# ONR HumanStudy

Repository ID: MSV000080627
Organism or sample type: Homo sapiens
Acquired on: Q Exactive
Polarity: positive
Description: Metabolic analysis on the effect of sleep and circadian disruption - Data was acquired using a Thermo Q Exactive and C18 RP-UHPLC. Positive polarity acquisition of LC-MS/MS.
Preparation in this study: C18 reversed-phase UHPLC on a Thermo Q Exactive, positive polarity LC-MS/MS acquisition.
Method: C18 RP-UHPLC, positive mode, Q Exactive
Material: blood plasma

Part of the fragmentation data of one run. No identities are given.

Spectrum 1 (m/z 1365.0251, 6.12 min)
57.070 3
69.070 2
71.086 3
81.070 4
86.096 49
87.100 3
95.086 4
97.102 3
146.982 100
184.073 75
185.078 4
473.374 2
555.323 3
598.499 3
623.514 10
739.787 3
806.579 4
865.140 3

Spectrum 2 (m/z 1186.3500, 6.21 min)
67.055 3
71.086 3
81.070 2
86.096 38
95.086 3
146.982 51
184.073 100
185.079 2
597.492 4

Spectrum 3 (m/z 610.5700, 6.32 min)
57.071 4
95.086 3
255.231 13
283.233 5
283.262 100
284.265 24
311.299 8
610.575 15

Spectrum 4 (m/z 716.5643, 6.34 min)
56.050 3
67.055 3
81.070 3
82.066 3
86.096 4
95.085 4
184.073 37
252.268 17
253.275 4
264.229 3
264.241 5
264.268 100
265.271 20
282.278 7
518.493 14
519.495 6
520.517 2
536.503 8

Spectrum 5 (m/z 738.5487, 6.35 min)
59.078 4
146.983 6
184.076 35
330.323 6
427.674 7
738.546 100

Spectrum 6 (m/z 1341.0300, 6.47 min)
67.055 2
69.070 2
71.073 2
81.070 3
86.096 41
95.086 4
109.102 2
146.982 100
184.076 10
373.141 2
390.667 2
569.325 2
575.508 2
597.488 13
598.499 8
721.482 4
780.563 8
781.563 4

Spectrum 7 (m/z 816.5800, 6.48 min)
57.070 3
69.070 3
83.085 3
86.096 18
97.101 2
125.000 5
146.982 12
184.073 100
185.077 6

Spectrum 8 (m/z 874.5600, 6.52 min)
67.055 3
71.074 4
78.968 3
86.096 43
89.050 3
93.015 3
95.086 4
122.043 4
123.046 4
125.002 5
146.982 68
184.073 100
230.897 4
348.996 4
623.508 4
624.508 4

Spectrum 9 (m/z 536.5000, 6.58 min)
57.071 4
71.086 2
82.066 3
167.057 3
250.257 7
262.252 100
263.256 26
264.271 7
280.268 9
282.282 5
299.061 11
300.066 2
494.565 30
495.569 27
496.581 7
518.502 3
519.499 2

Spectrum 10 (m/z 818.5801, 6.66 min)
57.070 3
60.082 2
81.071 2
86.096 24
125.000 6
146.982 23
184.073 100
185.077 6

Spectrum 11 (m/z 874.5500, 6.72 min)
57.071 4
64.954 3
69.071 4
81.070 4
86.096 54
95.086 4
109.102 4
146.982 100
184.073 83
185.079 4
293.107 4
293.310 4
389.136 4
498.266 5
623.513 7
735.773 5
806.574 5

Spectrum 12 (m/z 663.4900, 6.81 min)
50.072 2
91.924 3
95.086 4
109.103 3
184.073 36
311.299 12
337.278 7
370.942 3
407.756 3
635.277 4
663.493 100

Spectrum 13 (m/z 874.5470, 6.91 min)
69.070 3
71.073 3
77.870 2
81.070 3
86.096 61
87.100 3
95.086 4
146.982 100
147.987 5
180.974 3
184.073 64
623.509 5
747.501 4
748.512 3
806.576 9

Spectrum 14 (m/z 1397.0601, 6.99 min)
71.086 4
81.071 4
83.086 2
86.096 45
95.086 3
109.102 3
133.001 2
146.982 100
184.075 5
263.782 3
508.932 3
573.830 3
597.495 16
598.497 4
721.487 4
780.568 15
1080.258 3

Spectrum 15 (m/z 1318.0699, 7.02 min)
57.071 4
67.055 3
81.070 4
86.096 39
87.100 3
95.086 4
109.102 2
123.118 2
146.982 100
184.073 18
575.512 7
597.497 15
598.498 7
721.485 4
780.569 10
781.566 3
1191.103 2
1313.100 2

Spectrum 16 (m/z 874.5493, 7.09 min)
67.055 5
71.074 3
81.070 5
86.096 46
87.100 2
93.071 3
95.086 4
109.102 3
123.117 2
146.982 100
184.073 53
207.923 3
470.290 3
623.512 14
624.516 4
670.994 3
747.505 4
806.570 3

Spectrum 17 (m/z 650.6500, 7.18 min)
82.066 3
184.074 11
252.268 9
264.242 5
264.268 100
265.272 17
282.279 9
283.284 3

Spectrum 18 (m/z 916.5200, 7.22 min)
57.071 4
67.055 3
71.086 2
81.071 4
83.086 3
85.102 2
86.096 35
95.086 4
109.102 3
146.982 100
172.099 3
184.075 4
575.518 2
597.487 13
598.494 3
721.480 5
780.565 10
781.570 4

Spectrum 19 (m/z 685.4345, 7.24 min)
91.923 1
154.103 1
184.076 1
542.214 1
611.415 1
685.434 100

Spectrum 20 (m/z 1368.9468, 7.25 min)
57.070 10
184.076 4
327.077 5
383.140 20
384.145 4
439.147 2
439.203 53
440.207 12
495.266 100
496.269 30
551.329 53
552.331 17
607.390 48
608.394 20
663.346 2
663.453 64
664.456 28
665.473 3

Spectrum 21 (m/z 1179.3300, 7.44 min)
57.071 5
67.055 5
73.035 3
82.118 5
86.096 67
110.075 4
133.140 4
146.982 100
184.073 76
415.703 5
597.489 7
627.772 5
697.512 6
999.029 5

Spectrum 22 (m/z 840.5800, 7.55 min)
69.071 5
83.086 4
86.096 28
95.086 2
146.982 24
184.073 100
185.079 3

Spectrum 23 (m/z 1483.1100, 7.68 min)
67.054 2
71.073 3
81.070 3
86.096 48
95.085 3
125.000 2
146.982 48
184.073 100
185.077 4
198.089 5
542.490 18
543.495 6
597.482 3
666.481 7
667.485 3
725.555 8
726.558 3
780.548 2
